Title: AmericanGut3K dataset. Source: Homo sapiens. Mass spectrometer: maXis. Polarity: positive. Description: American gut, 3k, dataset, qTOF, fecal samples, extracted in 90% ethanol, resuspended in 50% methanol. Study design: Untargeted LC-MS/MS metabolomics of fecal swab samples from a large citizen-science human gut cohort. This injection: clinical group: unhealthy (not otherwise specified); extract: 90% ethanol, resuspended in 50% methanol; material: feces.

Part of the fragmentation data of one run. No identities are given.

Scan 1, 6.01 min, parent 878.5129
m/z	intensidad (%)
782.5279	43.1
781.5280	100.0
777.5689	5.2
763.5312	6.3
759.3759	4.2
690.1394	4.5
239.9719	4.1

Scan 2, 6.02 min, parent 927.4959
m/z	intensidad (%)
927.4949	100.0
925.4464	15.2
894.4383	6.0
863.3902	7.1
847.5884	8.7
828.5331	6.0
827.5687	11.8
826.5502	31.7
825.5526	8.0
807.5486	9.3
680.4282	5.9
593.7817	6.7
484.2202	7.4
89.0594	11.6

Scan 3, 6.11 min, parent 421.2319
m/z	intensidad (%)
421.2365	100.0
419.2812	10.4
419.2488	6.8
419.1855	8.4
419.0839	7.5
401.3391	5.4
377.3065	8.8
321.1423	16.3
299.1669	5.4
227.2070	6.8
221.0608	5.2
185.9379	5.7
119.0882	6.8
95.0870	5.9

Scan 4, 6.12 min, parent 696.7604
m/z	intensidad (%)
696.7565	100.0
695.1028	32.0
694.7670	64.2
693.3428	49.5
693.1385	39.6
637.3280	60.0
577.2983	36.4
457.2576	38.0
353.2150	30.3
291.2367	29.4
188.1021	29.7
177.1110	34.5
133.0870	40.2
89.0606	81.5

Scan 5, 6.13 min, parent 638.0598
m/z	intensidad (%)
638.0566	84.3
636.3618	35.7
636.0801	46.9
451.2363	35.4
291.2362	52.1
254.1455	26.9
247.2085	67.2
210.1213	27.9
177.1121	52.8
155.0998	36.1
133.0867	32.5
131.0719	26.9
89.0612	100.0
85.1001	35.7

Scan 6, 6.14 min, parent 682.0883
m/z	intensidad (%)
682.0817	100.0
680.4349	48.5
680.0938	54.2
679.4261	31.5
676.4006	26.7
674.7465	27.6
451.2329	36.4
407.2069	24.5
247.2106	33.0
221.1410	28.5
177.1140	76.4
133.0870	91.2
127.1507	33.3
89.0591	49.1

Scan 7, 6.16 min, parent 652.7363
m/z	intensidad (%)
652.7361	100.0
651.0807	72.9
650.7531	54.8
645.4087	47.1
451.2379	26.6
407.2048	31.2
291.2372	44.9
247.2052	29.6
177.1147	71.8
166.0922	51.0
144.0769	54.8
133.0857	72.6
89.0596	84.7
85.1021	44.7

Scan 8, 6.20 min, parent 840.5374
m/z	intensidad (%)
840.5380	100.0
839.0111	2.3
838.5019	5.1
838.0024	8.8
837.5011	7.6
836.5787	2.2
640.3657	1.3
639.3501	1.7
229.2071	1.9
228.2083	2.3
227.2024	3.2
133.0878	2.5
89.0607	1.9

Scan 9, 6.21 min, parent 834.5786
m/z	intensidad (%)
834.5781	44.2
228.2057	14.0
227.2021	100.0
177.1136	5.0
133.0865	8.3
89.0606	5.8

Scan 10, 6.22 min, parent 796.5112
m/z	intensidad (%)
796.5119	100.0
794.9848	1.7
794.4828	2.9
793.9789	6.4
793.4748	6.5
792.5611	2.2
595.3279	2.3
228.2053	2.8
227.2017	3.2
133.0876	1.5

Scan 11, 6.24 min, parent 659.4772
m/z	intensidad (%)
659.4779	14.2
641.4473	9.3
228.2050	14.7
227.2019	100.0
133.0871	6.3
89.0602	4.9

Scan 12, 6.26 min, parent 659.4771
m/z	intensidad (%)
659.4778	14.7
641.4464	9.8
228.2058	15.4
227.2018	100.0
133.0870	6.1
89.0607	4.9

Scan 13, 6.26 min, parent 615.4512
m/z	intensidad (%)
615.4494	11.1
597.4215	11.1
228.2050	15.0
227.2018	100.0
133.0868	4.8
89.0602	4.3

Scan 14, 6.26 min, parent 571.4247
m/z	intensidad (%)
571.4253	8.7
554.3980	4.4
553.3946	14.1
228.2044	16.5
227.2015	100.0
133.0867	4.6

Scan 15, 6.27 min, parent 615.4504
m/z	intensidad (%)
615.4504	18.7
598.4249	6.3
597.4208	17.2
228.2052	15.9
227.2016	100.0
133.0866	6.2
89.0602	4.6

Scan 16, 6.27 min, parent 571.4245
m/z	intensidad (%)
571.4260	8.0
554.3989	4.0
553.3947	14.0
228.2049	15.0
227.2016	100.0
133.0864	4.3

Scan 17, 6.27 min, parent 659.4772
m/z	intensidad (%)
659.4784	12.8
641.4468	7.6
228.2049	13.2
227.2016	100.0
133.0868	6.2
89.0601	5.8

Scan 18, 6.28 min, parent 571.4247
m/z	intensidad (%)
571.4238	8.8
554.3962	4.2
553.3951	15.0
228.2049	14.8
227.2017	100.0
133.0866	4.1

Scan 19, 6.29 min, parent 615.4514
m/z	intensidad (%)
615.4512	12.2
598.4225	4.3
597.4215	12.4
228.2049	15.2
227.2018	100.0
133.0865	5.0
89.0605	4.7

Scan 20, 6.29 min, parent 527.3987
m/z	intensidad (%)
527.3967	4.3
510.3720	5.0
509.3693	15.2
228.2052	16.1
227.2017	100.0
133.0868	4.2

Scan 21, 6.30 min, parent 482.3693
m/z	intensidad (%)
482.3706	5.2
465.3426	11.2
228.2050	15.3
227.2019	100.0

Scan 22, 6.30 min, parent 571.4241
m/z	intensidad (%)
571.4257	8.3
554.3979	4.3
553.3945	13.4
228.2051	14.8
227.2020	100.0
133.0870	4.4

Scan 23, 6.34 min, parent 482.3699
m/z	intensidad (%)
482.3684	8.0
466.3449	4.1
465.3415	13.2
228.2050	16.6
227.2018	100.0

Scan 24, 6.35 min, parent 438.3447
m/z	intensidad (%)
421.3143	13.8
228.2048	14.7
227.2020	100.0
160.0979	13.6

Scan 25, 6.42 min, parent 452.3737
m/z	intensidad (%)
452.3748	60.1
450.3579	10.1
406.3728	4.1
199.1694	8.7
175.1176	11.9
174.1139	100.0
174.0797	5.1
146.1177	5.0
129.1095	4.5
128.1084	57.0

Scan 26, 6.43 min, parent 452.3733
m/z	intensidad (%)
452.3743	48.8
450.3577	9.6
199.1703	13.1
175.1141	9.2
174.1132	100.0
146.1202	5.7
129.1110	6.2
128.1078	31.3
118.0492	6.5

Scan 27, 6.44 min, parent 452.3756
m/z	intensidad (%)
452.3729	51.1
199.1695	16.0
175.1158	13.4
174.1125	100.0
146.1163	9.4
129.1086	5.3
128.1087	36.4

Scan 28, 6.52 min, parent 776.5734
m/z	intensidad (%)
776.5654	100.0
774.4866	14.4
772.5158	17.8
769.7332	17.0
720.4191	12.6
678.4966	28.9
677.4760	22.2
475.2975	19.6
219.1349	13.0
133.0882	35.9
131.0820	15.9
118.0475	13.7
99.0744	14.1
89.0599	23.0

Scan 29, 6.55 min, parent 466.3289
m/z	intensidad (%)
466.3323	100.0
464.3108	27.5
463.3016	32.7
448.3196	12.6
407.2464	11.4
405.2595	7.8
392.2946	11.4
313.3397	9.9
312.3314	14.2
294.3170	45.7
283.1753	8.3
228.2175	8.2
206.2006	11.7
205.1984	34.6

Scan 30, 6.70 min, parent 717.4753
m/z	intensidad (%)
717.4724	100.0
715.4702	3.5
715.4207	3.7
714.5303	4.3
547.3124	2.3
421.2522	2.3
287.1574	2.7
265.1815	3.7
227.9165	2.3
227.2009	3.1
199.1533	2.5
199.0474	2.5
197.0988	2.3
161.1215	2.3

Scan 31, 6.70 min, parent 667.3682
m/z	intensidad (%)
667.3640	100.0
665.3839	30.7
664.4324	14.7
607.3663	12.5
605.3516	9.4
548.3176	10.0
547.3287	14.9
545.3568	6.5
487.3098	6.9
427.2775	7.0
425.3022	6.7
367.2563	6.7
325.2751	45.2
307.2616	9.7

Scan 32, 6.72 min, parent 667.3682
m/z	intensidad (%)
667.3667	100.0
665.3746	40.3
664.4385	14.1
608.3515	14.9
607.3373	50.9
605.3633	18.1
547.3214	40.3
545.3380	15.4
326.2842	20.4
325.2767	21.4
307.2646	49.4
227.2077	14.6
119.0890	18.9
89.0607	17.9

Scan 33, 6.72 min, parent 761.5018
m/z	intensidad (%)
761.4996	100.0
759.9697	6.5
758.5163	6.2
740.4761	7.4
604.3194	5.1
585.3323	7.7
525.3134	10.0
495.2516	6.0
226.1814	7.7
221.1400	6.8
209.1873	4.9
187.1579	5.5
184.0730	5.7
124.0865	5.8

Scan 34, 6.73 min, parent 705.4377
m/z	intensidad (%)
705.4385	100.0
703.5600	8.9
702.5456	7.4
702.4977	6.8
702.4288	5.4
701.4761	5.5
689.4561	6.1
363.2878	9.4
285.2852	5.6
227.2040	8.5
184.0763	6.4
177.1142	7.6
133.0846	7.4
89.0628	6.4

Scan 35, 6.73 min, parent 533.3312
m/z	intensidad (%)
533.3274	37.5
531.3864	100.0
525.2891	4.9
522.3301	7.1
419.2217	5.3
337.3238	6.3
256.2336	8.3
255.2336	60.5
254.1421	8.2
232.1291	4.9
177.1145	9.0
155.1016	6.1
117.1017	6.1
89.0611	8.3

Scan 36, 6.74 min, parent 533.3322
m/z	intensidad (%)
533.3278	100.0
531.3886	77.0
530.8525	19.6
514.3490	5.6
325.2810	5.0
256.2409	15.2
255.2322	76.3
245.1542	5.0
242.2963	4.7
232.1274	6.6
210.1166	6.9
195.1274	5.0
133.0855	7.4
89.0586	14.2

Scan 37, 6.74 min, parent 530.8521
m/z	intensidad (%)
530.8600	18.0
529.3326	21.5
528.3474	7.0
522.9716	6.9
522.8270	6.5
353.2149	7.8
265.1620	6.3
256.2349	13.9
255.2323	100.0
210.1174	8.7
179.1022	7.4
177.1093	6.3
89.0611	10.0
81.0701	8.0

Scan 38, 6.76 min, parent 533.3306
m/z	intensidad (%)
533.3295	100.0
531.3861	72.8
523.3382	4.4
415.2773	3.9
276.1653	4.4
256.2350	10.5
255.2349	42.7
227.1948	6.2
210.1140	4.4
188.1034	4.0
177.1147	6.0
166.0969	4.3
133.0848	12.1
128.1487	4.9

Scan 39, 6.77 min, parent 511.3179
m/z	intensidad (%)
511.3170	100.0
509.3621	5.3
508.2980	6.9
501.8362	3.7
500.3248	3.7
421.2506	4.0
419.2137	3.4
257.2408	4.8
256.2333	11.2
255.2334	73.6
227.2023	7.2
221.2237	3.7
133.0879	4.7
95.0870	3.6

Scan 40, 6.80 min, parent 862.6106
m/z	intensidad (%)
862.6098	42.3
256.2357	17.2
255.2327	100.0
133.0861	9.7
89.0609	7.7

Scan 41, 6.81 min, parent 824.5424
m/z	intensidad (%)
824.5420	100.0
820.5879	1.9
595.3338	1.2
257.2422	2.0
256.2364	2.1
255.2321	3.5

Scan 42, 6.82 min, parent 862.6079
m/z	intensidad (%)
862.6095	39.9
256.2364	15.9
255.2335	100.0
177.1118	4.3
133.0862	10.1
89.0613	8.0

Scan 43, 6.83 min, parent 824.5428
m/z	intensidad (%)
824.5425	100.0
821.5942	1.7
820.5856	2.7
595.3299	4.3
256.2361	2.8
255.2341	2.6

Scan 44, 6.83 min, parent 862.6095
m/z	intensidad (%)
862.6098	49.1
256.2353	18.7
255.2330	100.0
133.0868	7.2
89.0609	7.2

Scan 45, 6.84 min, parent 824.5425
m/z	intensidad (%)
824.5430	100.0
820.5973	1.7
595.3276	2.8
256.2379	2.4
255.2333	3.5

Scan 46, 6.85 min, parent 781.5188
m/z	intensidad (%)
781.5200	11.0
779.5143	100.0

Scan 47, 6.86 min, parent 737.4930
m/z	intensidad (%)
737.4932	11.0
735.4870	100.0

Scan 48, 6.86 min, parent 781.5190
m/z	intensidad (%)
781.5164	10.1
779.5129	100.0

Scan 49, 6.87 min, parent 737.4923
m/z	intensidad (%)
737.4935	10.7
735.4861	100.0

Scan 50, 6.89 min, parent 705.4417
m/z	intensidad (%)
705.4387	100.0
702.4559	3.1
701.4451	2.2
677.4137	1.8
648.4457	3.4
647.4375	6.7
647.3857	1.9
619.4013	1.4
562.3094	1.3
245.2419	1.1
228.2076	2.3
227.2006	4.9
184.0734	6.0
133.0829	1.2

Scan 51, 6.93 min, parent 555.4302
m/z	intensidad (%)
555.4299	4.3
538.4045	4.6
537.3991	14.0
256.2364	16.2
255.2332	100.0

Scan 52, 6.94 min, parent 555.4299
m/z	intensidad (%)
555.4279	6.8
537.3997	14.3
256.2369	19.6
255.2333	100.0

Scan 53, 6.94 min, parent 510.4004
m/z	intensidad (%)
510.3991	7.8
493.3749	11.5
256.2359	18.1
255.2331	100.0

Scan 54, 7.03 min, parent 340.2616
m/z	intensidad (%)
338.3257	100.0
338.2525	86.6
322.3144	93.3
315.8078	90.0
277.2222	76.7
81.0698	80.0

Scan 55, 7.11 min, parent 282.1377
m/z	intensidad (%)
282.1384	28.5
280.2383	5.9
264.1281	30.0
253.1157	9.8
252.1287	100.0
243.1228	12.2
241.1210	18.4
232.1249	7.0
223.1130	7.0
222.1197	9.1
215.1035	8.1
214.1042	9.0
207.0887	12.2
200.0866	6.5

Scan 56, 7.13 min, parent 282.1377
m/z	intensidad (%)
282.1346	45.9
264.1295	37.6
252.1276	100.0
250.1274	15.2
243.1219	40.6
241.1229	29.5
231.1295	10.2
229.1232	15.8
223.1207	17.3
222.1132	10.7
215.0722	7.3
207.0941	9.2
201.0876	7.0
191.1806	8.3

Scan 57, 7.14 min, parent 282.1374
m/z	intensidad (%)
282.1403	15.4
264.1277	22.2
252.1285	100.0
243.1171	10.0
242.2979	8.1
241.1232	11.7
231.1159	10.6
229.1260	18.1
222.1121	10.9
214.1013	12.2
206.0840	7.7
201.0922	6.8
194.0853	15.8
127.1146	6.8

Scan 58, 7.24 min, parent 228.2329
m/z	intensidad (%)
228.2341	100.0
213.9249	2.9
211.1539	3.8
210.2214	3.8
188.9770	6.4
172.9917	4.1
135.9486	3.8
109.0998	4.5

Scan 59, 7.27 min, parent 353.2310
m/z	intensidad (%)
353.2318	100.0
333.3027	7.6
332.3062	12.9
331.3045	33.4
327.1846	8.1
313.2922	28.6
300.7841	8.1
230.0982	7.6
151.1429	8.4
131.0864	14.8
117.0722	9.1
113.0772	14.3
103.0562	11.0
101.0596	7.4

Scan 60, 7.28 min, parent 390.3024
m/z	intensidad (%)
390.3010	100.0
388.2355	7.6
362.3041	28.4
336.1151	7.9
313.1110	9.6
269.2498	9.1
263.2641	7.6
254.1238	7.6
213.1508	8.5
197.0621	8.2
150.0536	8.2
114.0536	16.1
109.1031	7.9
86.0567	12.0

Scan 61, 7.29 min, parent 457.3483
m/z	intensidad (%)
457.3549	100.0
455.3938	11.8
455.3380	18.5
437.3754	8.1
345.9632	10.5
303.1510	7.0
285.8186	9.1
232.0681	7.5
208.0913	8.9
205.1246	18.5
175.1308	9.4
174.1147	11.6
165.0858	8.3
81.0696	9.9

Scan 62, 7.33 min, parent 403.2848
m/z	intensidad (%)
403.2856	100.0
401.2886	13.8
383.1647	3.9
360.1242	4.7
347.3226	4.2
342.2678	5.9
335.1678	7.4
278.1230	4.7
248.8677	6.4
228.9942	5.9

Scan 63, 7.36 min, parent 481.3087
m/z	intensidad (%)
481.3093	100.0
479.3327	6.3
284.2664	10.9
283.2642	67.5
221.1420	4.2
177.1162	12.9
133.0877	15.2
114.8688	2.7
95.0836	2.8
89.0610	12.5

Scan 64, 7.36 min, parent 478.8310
m/z	intensidad (%)
285.2637	4.2
284.2678	16.3
283.2643	100.0
239.2388	10.3
221.1481	4.9
177.1135	6.7
133.0878	7.8
131.0688	5.6
95.0856	4.2
89.0608	22.0
87.0438	4.9

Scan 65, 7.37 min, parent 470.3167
m/z	intensidad (%)
470.3138	6.6
314.7354	5.2
289.1392	5.2
284.2646	17.6
283.2624	100.0
210.1203	4.8
172.9962	4.8
166.0958	11.2
134.0896	5.1
133.0839	9.4
126.1388	5.2
123.1192	4.8
95.0849	10.6
89.0616	16.9

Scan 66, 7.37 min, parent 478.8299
m/z	intensidad (%)
477.3199	4.6
470.3126	5.3
285.2739	5.2
284.2707	15.2
283.2638	100.0
254.1406	6.8
239.2368	9.2
221.1402	5.9
177.1127	4.5
133.0873	18.2
89.0600	11.8
83.0877	4.2

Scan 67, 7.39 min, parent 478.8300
m/z	intensidad (%)
470.3207	5.9
442.4043	4.3
284.2687	18.8
283.2654	100.0
221.1363	5.5
219.1330	4.6
177.1104	9.9
144.0789	4.3
133.0882	14.1
89.0605	16.4

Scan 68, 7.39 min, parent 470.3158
m/z	intensidad (%)
470.3154	23.7
467.3753	14.7
437.2393	8.5
424.3562	8.8
347.2981	8.1
345.3049	9.7
284.2658	47.6
283.2637	100.0
210.1206	13.7
177.1159	15.9
144.0784	12.6
133.0848	11.4
95.0835	12.3
89.0609	12.3

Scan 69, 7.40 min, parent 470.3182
m/z	intensidad (%)
470.3151	12.8
468.3300	7.9
468.2675	9.7
366.2778	10.0
340.2199	7.4
289.1619	7.4
284.2729	27.4
283.2617	100.0
261.2685	7.2
240.2424	8.5
199.0962	7.9
191.1824	9.2
189.0077	10.5
149.1333	10.0

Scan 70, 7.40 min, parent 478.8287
m/z	intensidad (%)
477.3105	7.6
471.2942	7.8
470.7464	6.6
351.1962	7.4
292.0850	6.8
284.2617	22.4
283.2617	100.0
243.1549	6.6
240.2354	10.2
239.2385	9.7
221.1409	14.0
177.1128	8.1
133.0874	17.6
89.0589	25.8

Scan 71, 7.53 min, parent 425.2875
m/z	intensidad (%)
425.2897	100.0
423.2585	3.6
421.9053	2.2
407.3548	3.2
405.2781	3.6
401.9987	2.3
398.3127	2.6
345.2729	2.2
307.2677	2.7
283.2596	2.5
219.1252	2.5
215.1347	4.3
174.1110	4.2
89.0596	3.2

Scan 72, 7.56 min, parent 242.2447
m/z	intensidad (%)
178.9461	23.2
85.1018	100.0

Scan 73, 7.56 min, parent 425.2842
m/z	intensidad (%)
425.2885	100.0
335.2439	9.3
251.1898	5.6
205.0117	5.8
174.0675	4.9
125.0894	5.8
123.1180	9.5

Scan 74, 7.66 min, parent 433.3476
m/z	intensidad (%)
433.3525	6.1
284.2688	34.2
283.2622	100.0
283.2019	4.9
195.1279	6.3
98.9856	18.5

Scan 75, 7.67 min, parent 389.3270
m/z	intensidad (%)
387.2004	14.4
284.2698	18.8
283.2654	100.0
153.1688	4.5
95.0869	5.8

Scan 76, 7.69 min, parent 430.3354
m/z	intensidad (%)
428.3041	13.3
427.2921	13.6
411.3038	7.9
407.2959	9.5
357.2795	7.3
310.2896	14.9
309.2855	8.9
283.2667	100.0
238.0699	7.6
205.1234	9.2
179.1045	7.0
167.0729	7.6
166.0868	69.5
120.0846	23.8

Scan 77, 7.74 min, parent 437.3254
m/z	intensidad (%)
437.3231	100.0
435.3557	1.7
435.3088	2.7
416.3687	1.7
397.2491	1.9
280.2315	1.7
277.2197	1.6
177.1623	1.8
165.1595	2.0
109.1023	1.7
100.9910	1.8
99.9885	2.2
98.9852	38.7

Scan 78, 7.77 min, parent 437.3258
m/z	intensidad (%)
437.3230	100.0
435.2986	3.5
266.1018	3.5
116.9972	6.5
98.9844	81.0

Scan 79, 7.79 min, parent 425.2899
m/z	intensidad (%)
425.2879	100.0
423.2018	10.2
412.2981	3.9
395.2244	4.8
379.3088	3.9
360.1473	5.2
330.2975	4.1
327.1024	5.0
271.0950	5.6
266.2640	4.5
264.9852	3.7
195.1285	3.9
161.0453	5.2
140.0714	5.6

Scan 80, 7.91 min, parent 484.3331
m/z	intensidad (%)
482.3515	14.5
315.3069	5.3
312.2974	38.2
311.2950	100.0
301.2570	6.6
267.2735	9.9
242.1241	7.0
208.1043	5.1
173.1570	5.0
166.0931	7.9
155.0164	5.7
133.0888	14.1
95.0844	5.9
89.0599	5.5

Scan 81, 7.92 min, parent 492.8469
m/z	intensidad (%)
312.2989	14.7
311.2964	100.0
227.2001	5.2
178.1140	6.0
177.1134	8.2
133.0874	7.5
89.0629	12.4

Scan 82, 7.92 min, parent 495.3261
m/z	intensidad (%)
495.3230	100.0
313.3012	4.0
312.2972	14.7
311.2954	78.1
267.2729	3.4
221.1419	3.7
177.1133	13.2
155.0983	3.4
133.0881	11.8
89.0598	17.2

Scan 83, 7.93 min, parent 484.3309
m/z	intensidad (%)
459.2724	5.3
322.3011	6.2
312.3003	33.9
311.2943	100.0
268.2699	6.6
267.2682	6.2
214.0430	5.3
177.1115	5.0
151.1399	5.0
118.0932	5.0
117.0896	7.1
109.1003	5.3
89.0616	11.3
81.0330	6.7

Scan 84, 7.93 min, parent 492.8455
m/z	intensidad (%)
312.2965	18.3
311.2959	100.0
267.2715	7.7
188.0834	4.0
177.1115	4.5
155.1019	8.4
133.0867	5.2
89.0608	12.9

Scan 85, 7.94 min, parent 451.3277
m/z	intensidad (%)
449.1994	12.0
431.3550	9.3
346.3311	10.6
313.3037	15.8
312.3024	40.3
311.2932	100.0
310.7970	11.2
227.2002	9.8
183.1776	12.3
171.1408	8.4
165.1594	8.7
133.0888	53.4
98.9848	9.0
89.0602	24.3

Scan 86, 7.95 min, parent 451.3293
m/z	intensidad (%)
312.3010	17.7
311.2968	100.0
265.1691	9.4
221.1426	19.4
183.1707	10.0
177.1088	17.7
175.1137	10.0
174.1112	9.4
133.0857	41.9
131.0674	11.9
127.1115	10.6
89.0599	63.5
81.0717	9.0
80.0530	11.0

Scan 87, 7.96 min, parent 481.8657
m/z	intensidad (%)
481.8621	7.4
463.4125	13.0
399.3581	10.7
377.2159	9.8
321.1516	7.4
312.3020	13.3
311.2934	100.0
309.8101	9.2
293.2472	11.8
290.1688	8.0
254.9303	8.9
177.1197	8.9
133.0852	8.0
99.1179	9.5

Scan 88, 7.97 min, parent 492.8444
m/z	intensidad (%)
490.4427	23.1
479.1939	18.7
473.3745	17.9
364.3121	18.7
312.3033	42.5
311.2938	100.0
283.1853	19.4
267.2689	17.2
222.1010	18.7
221.1371	23.9
172.0300	20.2
151.1476	20.2
101.0621	29.1
95.0969	35.1

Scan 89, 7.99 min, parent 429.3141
m/z	intensidad (%)
427.3409	12.5
427.2963	29.2
313.2986	9.8
312.2965	25.3
311.2954	100.0
267.2687	10.7
228.2032	9.5
213.1261	9.5
171.1375	10.7
133.0885	23.2
128.1056	15.2
124.0798	11.6
102.0698	11.0
89.0589	27.4

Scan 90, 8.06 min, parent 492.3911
m/z	intensidad (%)
492.3961	8.3
477.3870	7.6
475.3630	10.4
473.3734	8.0
473.1228	7.6
355.7106	7.6
312.2924	13.8
311.2983	100.0
311.2615	13.1
301.2649	7.6
265.3070	10.7
227.2397	11.3
227.1583	10.4
99.0785	7.3

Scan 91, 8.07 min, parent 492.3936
m/z	intensidad (%)
490.3858	5.6
394.3578	9.2
373.3187	9.5
354.2367	6.7
337.2155	4.5
312.2935	28.9
311.2987	100.0
309.1998	5.6
306.0770	8.1
283.1678	5.9
203.0423	5.3
191.0731	6.7
190.9071	5.9
103.0747	9.0
